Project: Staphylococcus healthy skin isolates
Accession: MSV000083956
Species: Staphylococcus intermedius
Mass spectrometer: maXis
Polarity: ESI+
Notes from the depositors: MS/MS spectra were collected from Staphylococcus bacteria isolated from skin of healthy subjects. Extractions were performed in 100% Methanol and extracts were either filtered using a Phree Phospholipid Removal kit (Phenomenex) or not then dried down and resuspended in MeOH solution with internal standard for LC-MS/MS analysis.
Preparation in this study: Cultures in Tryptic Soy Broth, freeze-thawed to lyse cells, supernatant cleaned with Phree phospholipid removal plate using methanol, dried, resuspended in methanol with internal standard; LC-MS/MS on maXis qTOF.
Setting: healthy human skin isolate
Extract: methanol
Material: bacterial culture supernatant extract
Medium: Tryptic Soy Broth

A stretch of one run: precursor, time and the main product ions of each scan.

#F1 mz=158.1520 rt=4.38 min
102.0899 <15>; 158.1524 <100>

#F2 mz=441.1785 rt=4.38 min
112.1161 <10>; 116.0604 <13>; 139.1261 <10>; 140.0706 <10>; 158.1443 <11>; 183.1449 <10>; 191.1517 <10>; 213.0652 <10>; 244.1261 <15>; 248.1159 <9>; 252.0842 <9>; 260.1017 <10>; 266.1272 <100>; 267.1330 <16>; 294.1202 <49>; 342.2388 <9>; 439.2959 <12>; 441.1748 <48>

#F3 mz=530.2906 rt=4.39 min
103.0738 <32>; 132.1024 <50>; 155.0799 <29>; 188.1599 <27>; 195.0540 <25>; 211.1316 <26>; 228.1829 <23>; 229.1119 <24>; 229.1577 <100>; 230.1535 <27>; 251.2218 <23>; 255.1106 <31>; 271.1649 <28>; 272.1658 <27>; 282.0884 <24>; 302.1511 <47>; 457.2531 <27>; 522.2955 <30>

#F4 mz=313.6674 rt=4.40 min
116.0702 <100>; 159.0822 <5>; 163.0491 <5>; 183.1429 <13>; 188.0435 <12>; 189.0312 <5>; 206.0515 <15>; 211.1439 <12>; 224.2014 <5>; 231.1232 <16>; 244.1690 <4>; 247.0706 <4>; 259.1175 <15>; 267.0480 <5>; 273.1333 <98>; 274.1377 <8>; 301.1268 <63>; 302.1278 <7>

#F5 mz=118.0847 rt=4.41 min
117.0819 <15>; 118.0846 <100>

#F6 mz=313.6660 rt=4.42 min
100.0177 <15>; 105.0704 <12>; 115.0692 <10>; 116.0694 <100>; 123.1073 <14>; 188.0303 <12>; 212.1432 <11>; 231.1101 <11>; 237.1250 <10>; 245.0685 <10>; 268.1562 <12>; 273.1347 <72>; 274.1338 <31>; 277.2161 <14>; 296.2354 <12>; 297.2053 <14>; 301.1264 <36>; 302.1287 <11>

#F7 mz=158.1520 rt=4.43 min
106.9895 <14>; 158.1526 <100>

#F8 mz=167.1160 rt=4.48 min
84.9605 <12>; 121.0975 <5>; 125.9841 <12>; 130.0594 <5>; 131.0471 <7>; 139.1212 <14>; 143.9950 <25>; 149.0485 <9>; 149.0743 <10>; 161.9871 <7>; 167.1169 <100>

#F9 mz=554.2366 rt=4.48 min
116.0623 <27>; 183.1512 <15>; 213.0681 <17>; 229.1438 <22>; 230.1125 <33>; 231.0935 <16>; 240.1300 <15>; 263.1354 <27>; 264.1102 <53>; 265.1142 <26>; 280.1396 <22>; 292.1043 <100>; 293.1087 <36>; 295.1414 <16>; 326.2067 <32>; 360.2005 <17>; 365.1458 <21>; 380.1968 <21>

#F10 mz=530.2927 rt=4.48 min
95.0572 <30>; 110.0734 <38>; 120.0866 <29>; 130.0579 <33>; 155.0805 <29>; 174.1416 <34>; 189.0998 <37>; 227.0786 <37>; 229.1554 <100>; 255.1170 <56>; 295.1614 <34>; 295.2081 <32>; 296.1397 <43>; 308.0750 <37>; 335.2222 <32>; 408.2278 <53>; 412.9675 <41>; 510.3559 <29>

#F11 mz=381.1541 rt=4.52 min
105.0321 <36>; 116.0691 <29>; 194.0935 <41>; 195.0830 <38>; 203.1323 <40>; 213.0819 <35>; 229.1263 <35>; 231.1233 <100>; 242.1215 <29>; 268.1801 <44>; 273.1375 <40>; 280.1530 <29>; 301.1126 <48>; 325.1723 <32>; 336.1441 <28>; 337.1715 <43>; 338.2025 <34>; 340.1526 <29>

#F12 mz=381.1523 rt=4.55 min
105.0331 <53>; 167.0812 <27>; 172.9553 <26>; 178.0609 <28>; 188.0271 <19>; 206.0350 <15>; 206.0578 <14>; 212.1279 <22>; 217.1284 <19>; 240.0699 <26>; 251.1355 <21>; 273.1573 <27>; 301.1277 <25>; 302.1247 <23>; 337.0046 <18>; 348.1820 <19>; 379.2466 <14>; 381.1476 <100>

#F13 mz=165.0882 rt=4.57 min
95.0492 <15>; 123.0456 <21>; 147.0857 <14>; 162.0059 <15>; 165.0898 <100>

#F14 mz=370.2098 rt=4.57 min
179.0623 <20>; 183.1441 <18>; 183.1656 <18>; 188.0457 <20>; 206.0331 <22>; 206.0460 <19>; 206.0719 <20>; 211.1508 <18>; 212.1456 <19>; 214.0252 <17>; 229.1503 <100>; 230.1545 <27>; 273.1337 <55>; 287.2375 <20>; 301.1213 <22>; 309.1567 <17>; 324.1765 <20>; 355.2256 <18>

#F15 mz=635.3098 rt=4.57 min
116.0659 <21>; 229.1533 <11>; 232.1163 <12>; 233.1252 <28>; 253.0801 <12>; 261.1178 <18>; 262.1291 <11>; 310.2056 <11>; 357.1770 <100>; 358.1829 <30>; 376.1821 <34>; 377.1963 <16>; 439.3234 <12>; 492.2023 <12>; 492.2535 <21>; 520.2451 <87>; 521.2479 <29>; 635.3110 <62>

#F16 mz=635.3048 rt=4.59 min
117.0797 <6>; 229.1635 <6>; 232.1301 <9>; 233.1183 <9>; 260.1262 <8>; 261.1189 <12>; 357.1789 <100>; 358.1894 <12>; 376.1800 <25>; 377.1472 <8>; 485.8919 <6>; 492.2339 <6>; 500.7336 <6>; 520.2382 <52>; 521.2380 <21>; 522.2436 <11>; 567.1380 <7>; 635.3083 <35>

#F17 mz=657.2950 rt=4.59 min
189.0834 <8>; 195.0459 <8>; 227.1093 <10>; 229.1593 <10>; 244.1331 <8>; 245.1098 <21>; 253.1733 <9>; 296.1984 <11>; 297.1417 <8>; 310.1652 <12>; 331.1603 <8>; 352.1231 <9>; 398.1583 <11>; 414.1664 <10>; 460.2432 <9>; 560.2125 <12>; 655.3713 <10>; 657.2861 <100>

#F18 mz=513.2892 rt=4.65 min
86.0804 <20>; 103.0746 <24>; 116.0707 <21>; 175.1493 <28>; 177.1113 <17>; 180.1502 <20>; 235.1222 <20>; 245.1113 <100>; 281.0957 <16>; 288.0054 <22>; 342.1433 <17>; 356.2831 <20>; 373.1479 <21>; 390.1385 <17>; 400.0993 <20>; 400.7555 <19>; 479.2039 <17>; 501.2778 <18>

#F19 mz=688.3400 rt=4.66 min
116.0699 <31>; 183.1301 <18>; 183.1525 <32>; 207.1252 <19>; 211.1387 <41>; 240.0809 <26>; 268.0706 <18>; 308.0912 <19>; 326.2052 <68>; 329.1844 <23>; 335.1489 <100>; 336.1512 <46>; 356.2049 <18>; 360.1818 <20>; 363.1517 <38>; 460.1981 <39>; 572.2969 <18>; 688.3410 <23>

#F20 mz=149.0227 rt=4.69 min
121.0285 <28>; 149.0237 <100>

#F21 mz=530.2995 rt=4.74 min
155.0803 <30>; 156.0817 <24>; 201.0169 <20>; 204.1028 <17>; 211.1517 <14>; 229.1517 <100>; 235.1398 <30>; 245.1021 <15>; 255.1128 <13>; 284.1086 <14>; 296.1604 <15>; 308.8571 <15>; 326.9095 <15>; 370.2178 <19>; 410.2414 <17>; 413.1895 <17>; 514.2867 <13>; 530.3027 <39>

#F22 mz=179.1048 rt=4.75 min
123.0881 <6>; 137.0589 <10>; 179.1049 <100>

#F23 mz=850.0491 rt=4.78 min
175.9829 <11>; 223.1589 <7>; 237.1441 <7>; 244.1330 <9>; 251.0836 <7>; 298.0029 <7>; 299.9289 <9>; 319.9290 <9>; 409.9378 <9>; 459.2206 <7>; 486.1435 <8>; 526.3005 <7>; 563.9513 <9>; 594.9868 <7>; 675.9841 <13>; 808.0056 <100>; 809.0089 <32>; 850.0559 <37>

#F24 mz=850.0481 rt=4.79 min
120.0711 <9>; 244.9252 <10>; 254.9673 <16>; 320.9171 <11>; 337.1876 <13>; 377.1771 <9>; 431.9419 <10>; 471.9500 <9>; 506.7555 <9>; 543.9044 <10>; 573.2806 <10>; 641.5188 <9>; 675.9883 <40>; 695.9975 <12>; 747.9190 <9>; 808.0009 <100>; 809.0095 <23>; 810.0016 <14>

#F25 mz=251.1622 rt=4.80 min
136.0016 <23>; 156.0446 <15>; 213.2139 <10>; 224.1620 <17>; 228.9877 <15>; 232.0954 <18>; 251.1603 <100>

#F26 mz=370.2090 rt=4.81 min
86.0944 <4>; 116.0729 <5>; 129.0589 <4>; 132.1055 <6>; 155.0598 <6>; 183.1424 <6>; 188.0259 <6>; 197.1218 <5>; 206.0484 <6>; 228.8611 <5>; 229.1521 <100>; 230.1240 <8>; 230.1546 <19>; 231.1213 <7>; 233.1314 <5>; 273.1336 <39>; 301.1294 <22>; 303.1347 <4>

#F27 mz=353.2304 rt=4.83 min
86.0932 <15>; 109.0958 <11>; 116.0685 <11>; 141.9361 <8>; 197.1329 <13>; 231.1372 <8>; 235.1161 <8>; 238.7554 <4>; 240.0629 <10>; 251.1261 <11>; 277.1003 <4>; 305.2436 <9>; 307.0644 <14>; 308.2525 <8>; 327.0845 <11>; 335.1094 <18>; 336.1095 <8>; 353.2257 <100>

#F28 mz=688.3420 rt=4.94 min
116.0691 <14>; 183.1475 <60>; 211.1448 <79>; 229.1526 <11>; 250.0561 <20>; 251.0683 <14>; 268.0706 <91>; 269.0746 <21>; 326.2061 <91>; 327.2117 <21>; 335.1476 <100>; 336.1478 <13>; 363.1118 <14>; 363.1411 <51>; 460.1935 <21>; 573.2789 <47>; 574.2919 <15>; 688.3461 <47>

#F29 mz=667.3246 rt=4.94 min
197.1284 <3>; 264.1110 <49>; 265.1144 <13>; 292.1076 <100>; 293.1091 <11>

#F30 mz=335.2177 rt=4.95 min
188.0667 <10>; 189.1195 <21>; 233.1293 <13>; 288.2058 <17>; 304.0017 <14>; 307.1459 <7>; 314.1201 <10>; 328.6549 <7>; 331.2216 <10>; 333.1376 <5>; 333.1698 <11>; 335.2154 <100>

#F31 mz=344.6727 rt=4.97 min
110.0752 <18>; 116.0683 <80>; 147.0421 <14>; 178.1372 <16>; 198.1256 <15>; 199.1229 <12>; 209.0795 <12>; 223.1587 <12>; 234.0201 <19>; 243.1694 <14>; 250.0718 <11>; 268.0727 <45>; 269.0198 <11>; 269.0767 <13>; 335.1458 <100>; 336.1386 <19>; 336.1613 <21>; 337.1529 <14>

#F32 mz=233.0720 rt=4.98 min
179.1428 <76>; 197.1859 <19>; 217.1049 <100>; 229.0395 <63>

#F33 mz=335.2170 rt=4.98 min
136.0766 <51>; 165.0588 <43>; 182.0802 <100>; 183.0788 <11>; 200.0821 <11>; 201.1221 <15>; 211.1464 <9>; 223.0581 <5>; 244.0955 <8>; 293.8909 <6>; 304.1934 <8>; 313.1852 <7>; 318.1635 <12>; 318.1897 <6>; 331.1208 <5>; 331.2195 <5>; 332.1729 <10>; 333.1600 <9>

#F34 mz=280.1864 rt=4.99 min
105.0321 <61>; 233.1297 <20>; 261.1823 <71>; 274.0664 <100>; 277.0001 <77>; 278.1923 <80>

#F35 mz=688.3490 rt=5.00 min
129.1022 <26>; 192.0821 <19>; 216.1013 <31>; 302.1759 <18>; 312.9671 <30>; 326.1968 <100>; 335.1369 <22>; 361.1104 <18>; 363.1440 <53>; 431.1053 <20>; 442.2551 <18>; 454.9832 <18>; 460.2032 <28>; 472.0457 <20>; 516.2014 <22>; 522.2751 <23>; 587.0563 <18>; 688.3475 <37>

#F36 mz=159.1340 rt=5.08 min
89.0596 <13>; 117.0755 <16>; 117.9602 <12>; 124.0730 <17>; 130.0634 <9>; 141.0740 <12>; 159.1352 <100>

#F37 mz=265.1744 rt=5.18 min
86.0953 <9>; 111.1165 <12>; 130.0798 <12>; 177.0382 <10>; 213.9789 <16>; 233.1073 <13>; 247.0681 <12>; 265.1726 <100>

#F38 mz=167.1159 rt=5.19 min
84.9622 <88>; 95.0490 <100>; 120.0767 <55>; 125.0874 <85>; 125.9818 <74>; 149.0591 <87>

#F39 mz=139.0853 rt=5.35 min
96.0661 <7>; 109.0581 <10>; 109.0780 <6>; 121.0729 <14>; 139.0843 <100>

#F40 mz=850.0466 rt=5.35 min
247.9307 <12>; 268.9140 <9>; 299.9298 <8>; 340.9853 <10>; 361.8806 <10>; 382.1617 <8>; 390.2169 <9>; 391.9236 <10>; 431.9390 <9>; 449.9199 <8>; 543.9704 <11>; 564.9688 <8>; 655.9789 <10>; 675.9814 <16>; 807.8924 <12>; 808.0026 <100>; 809.0217 <9>; 850.0387 <38>

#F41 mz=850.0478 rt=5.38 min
110.0735 <11>; 183.1408 <11>; 227.9233 <14>; 270.1392 <9>; 342.9893 <10>; 350.9872 <10>; 359.9545 <12>; 364.9651 <9>; 366.9604 <11>; 523.9661 <11>; 543.9450 <8>; 563.9440 <8>; 655.9919 <9>; 675.9787 <22>; 807.8706 <10>; 808.0016 <100>; 809.0292 <23>; 850.0394 <43>

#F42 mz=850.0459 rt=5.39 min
130.0932 <9>; 224.9955 <9>; 245.1147 <8>; 267.0976 <10>; 359.9499 <9>; 380.9460 <10>; 451.9430 <16>; 563.9630 <15>; 655.9776 <14>; 677.9984 <9>; 695.9719 <16>; 807.7543 <11>; 807.8278 <12>; 808.0037 <100>; 809.0032 <19>; 809.9650 <10>; 810.0103 <12>; 850.0519 <29>

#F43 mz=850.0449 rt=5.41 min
79.9827 <7>; 231.1096 <5>; 245.1142 <8>; 247.9136 <5>; 294.1090 <10>; 360.9301 <7>; 415.2281 <6>; 471.9533 <5>; 507.0796 <6>; 635.9875 <5>; 675.9792 <9>; 807.7798 <6>; 807.8488 <5>; 807.9980 <100>; 809.0159 <27>; 809.7809 <6>; 809.9715 <6>; 810.0234 <5>

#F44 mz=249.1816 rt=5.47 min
249.1141 <16>; 249.1811 <100>

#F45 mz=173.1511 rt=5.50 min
75.0448 <7>; 89.0585 <7>; 101.0475 <6>; 103.0771 <7>; 109.0977 <8>; 117.0939 <4>; 149.9304 <11>; 173.1511 <100>

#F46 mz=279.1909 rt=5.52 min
151.0948 <69>; 233.0688 <100>; 238.1187 <46>; 256.9957 <93>; 276.2040 <33>

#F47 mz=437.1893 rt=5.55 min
134.0743 <23>; 203.1073 <23>; 222.7619 <12>; 229.0976 <13>; 250.1216 <20>; 263.1165 <16>; 292.1080 <15>; 331.0197 <13>; 338.1953 <13>; 345.2319 <16>; 365.0275 <13>; 398.9820 <17>; 435.3675 <12>; 437.1869 <100>

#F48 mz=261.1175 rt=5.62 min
155.0826 <23>; 209.9777 <36>; 219.0967 <20>; 220.1155 <23>; 237.0277 <17>; 238.0353 <24>; 246.0869 <19>; 261.1140 <100>

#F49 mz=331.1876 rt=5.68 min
153.0900 <72>; 164.9284 <80>; 175.2109 <19>; 187.0379 <53>; 187.0891 <49>; 255.2282 <63>; 258.1906 <34>; 271.1081 <34>; 273.0689 <71>; 276.1581 <47>; 295.2176 <100>; 329.2074 <44>

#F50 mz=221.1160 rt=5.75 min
137.0476 <9>; 165.0508 <15>; 175.1062 <8>; 175.1244 <11>; 193.1238 <30>; 203.1047 <9>; 221.1121 <100>

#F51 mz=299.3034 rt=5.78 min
197.0740 <16>; 197.1155 <9>; 205.0435 <17>; 241.1191 <19>; 257.2217 <21>; 257.2463 <7>; 281.1694 <6>; 281.3038 <6>; 282.2735 <100>; 283.1100 <16>; 283.2425 <21>; 283.2827 <39>; 286.1550 <16>; 299.3013 <42>

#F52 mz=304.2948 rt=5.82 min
91.0557 <58>; 107.0674 <42>; 135.1194 <45>; 212.2280 <100>; 233.1290 <31>; 234.1169 <44>; 268.0557 <13>; 281.1414 <34>; 282.0175 <21>

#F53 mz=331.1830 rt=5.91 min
271.2182 <10>; 287.1345 <10>; 297.2241 <12>; 307.0357 <12>; 308.1065 <7>; 309.1455 <8>; 314.2431 <4>; 331.1831 <100>

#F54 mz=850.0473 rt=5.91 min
153.9810 <6>; 227.0078 <7>; 246.9207 <6>; 248.8791 <6>; 264.0883 <5>; 299.9097 <7>; 348.9655 <7>; 391.9338 <7>; 411.9350 <6>; 641.0388 <6>; 655.9669 <6>; 669.0433 <6>; 675.9833 <6>; 677.9416 <6>; 807.9231 <9>; 807.9988 <100>; 809.0042 <12>; 850.0459 <36>

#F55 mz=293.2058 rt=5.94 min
217.1373 <100>; 233.1920 <71>; 234.0133 <82>; 235.1631 <65>; 236.0921 <44>

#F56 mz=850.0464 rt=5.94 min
263.9442 <16>; 322.1013 <14>; 344.9394 <10>; 363.0344 <10>; 385.1218 <13>; 391.9680 <10>; 412.9720 <11>; 469.9535 <9>; 471.9581 <13>; 497.9993 <10>; 543.9663 <9>; 597.2180 <9>; 618.6972 <10>; 675.9713 <18>; 808.0011 <100>; 809.0132 <28>; 839.2943 <11>; 850.0381 <51>

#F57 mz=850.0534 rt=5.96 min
245.9183 <15>; 310.1536 <12>; 320.9360 <26>; 329.9688 <12>; 411.9417 <13>; 431.9350 <15>; 452.9368 <14>; 455.2868 <12>; 543.9526 <19>; 563.9567 <28>; 649.3763 <13>; 675.9650 <24>; 695.9863 <14>; 733.9999 <14>; 807.9406 <62>; 808.0034 <100>; 809.0016 <42>; 850.0578 <57>

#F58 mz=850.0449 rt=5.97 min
109.0640 <14>; 177.9857 <8>; 227.9298 <7>; 238.9592 <7>; 248.0921 <11>; 271.0161 <7>; 411.9398 <7>; 448.9288 <8>; 453.0117 <11>; 505.2084 <10>; 523.9053 <7>; 583.9728 <10>; 675.9941 <20>; 676.9833 <7>; 808.0084 <100>; 808.9017 <9>; 809.0093 <33>; 850.0558 <41>

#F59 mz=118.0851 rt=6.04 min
117.9614 <14>; 118.0840 <100>

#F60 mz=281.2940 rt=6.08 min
97.1033 <11>; 178.1559 <9>; 281.2914 <100>

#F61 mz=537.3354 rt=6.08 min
171.0594 <91>; 174.8842 <55>; 187.0231 <64>; 233.1901 <100>; 242.2732 <65>; 314.1652 <67>; 379.9776 <61>; 418.9715 <53>; 437.1426 <58>

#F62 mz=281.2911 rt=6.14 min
97.0766 <5>; 177.9576 <5>; 206.0539 <6>; 210.7573 <5>; 211.9333 <5>; 221.1184 <5>; 275.9775 <5>; 281.2907 <100>

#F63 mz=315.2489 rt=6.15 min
127.1169 <20>; 135.1164 <17>; 181.1221 <15>; 183.1401 <6>; 193.8373 <5>; 249.1237 <18>; 274.1906 <25>; 279.9263 <12>; 295.2228 <39>; 297.2391 <15>; 315.2497 <100>

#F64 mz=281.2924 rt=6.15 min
95.0855 <11>; 138.0901 <7>; 191.1870 <16>; 209.2123 <10>; 217.9599 <7>; 241.0246 <11>; 274.9865 <8>; 279.2640 <9>; 281.2949 <100>

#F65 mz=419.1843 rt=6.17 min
230.1116 <12>; 237.1113 <6>; 307.2145 <7>; 373.0420 <14>; 376.1761 <10>; 383.3147 <7>; 401.2976 <6>; 416.2664 <8>; 417.0304 <5>; 419.1807 <100>

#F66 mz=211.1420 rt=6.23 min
86.0950 <4>; 138.1262 <4>; 169.0804 <7>; 183.1562 <4>; 193.1138 <4>; 211.1407 <100>

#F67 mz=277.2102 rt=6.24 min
80.9420 <27>; 95.0839 <17>; 129.1273 <19>; 217.1722 <13>; 219.0955 <9>; 221.1113 <14>; 222.1119 <15>; 233.1414 <10>; 240.8594 <9>; 250.0967 <7>; 252.7356 <5>; 253.0557 <8>; 277.2126 <100>

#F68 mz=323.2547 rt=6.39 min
109.0998 <8>; 138.9034 <7>; 157.1117 <13>; 199.1554 <6>; 283.2543 <5>; 299.0592 <6>; 323.2533 <100>

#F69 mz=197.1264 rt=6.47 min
110.0613 <6>; 125.9608 <8>; 169.1362 <18>; 179.0962 <3>; 195.1147 <7>; 197.1233 <100>

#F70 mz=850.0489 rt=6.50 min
206.9713 <11>; 236.9498 <10>; 246.9152 <9>; 451.6757 <11>; 459.1417 <12>; 461.1142 <9>; 523.9440 <14>; 542.9614 <10>; 563.9699 <28>; 649.3256 <12>; 675.8824 <13>; 675.9785 <14>; 807.7854 <10>; 808.0033 <100>; 809.0172 <9>; 809.0638 <10>; 809.9780 <11>; 850.0609 <29>

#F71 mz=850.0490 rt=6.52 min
236.9505 <10>; 256.9633 <15>; 285.0255 <10>; 299.9347 <10>; 319.9103 <8>; 348.9512 <8>; 364.9391 <8>; 378.7018 <10>; 431.9443 <10>; 451.9584 <13>; 563.9852 <11>; 655.9590 <10>; 675.9667 <30>; 676.0106 <26>; 677.0009 <11>; 807.9281 <11>; 807.9988 <100>; 809.0053 <25>

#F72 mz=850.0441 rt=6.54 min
171.1150 <18>; 247.9318 <20>; 299.9198 <18>; 300.8130 <15>; 318.1329 <18>; 320.8325 <13>; 321.1662 <13>; 383.8353 <14>; 434.9067 <14>; 457.0856 <15>; 484.9749 <17>; 543.9644 <18>; 564.9711 <13>; 675.9671 <26>; 807.8876 <20>; 807.9883 <100>; 808.9767 <13>; 850.0481 <48>

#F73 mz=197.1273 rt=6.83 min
91.0559 <10>; 109.0835 <8>; 169.1315 <15>; 169.1918 <2>; 197.1254 <100>

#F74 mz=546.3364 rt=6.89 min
263.0467 <49>; 308.1381 <7>; 319.0839 <22>; 319.1085 <44>; 320.0950 <9>; 357.2282 <6>; 375.1672 <63>; 376.1765 <15>; 431.1211 <6>; 431.2318 <49>; 432.2377 <14>; 487.3002 <100>; 488.2024 <6>; 488.2574 <10>; 488.3072 <29>; 489.3010 <11>; 509.2607 <7>; 546.3329 <6>
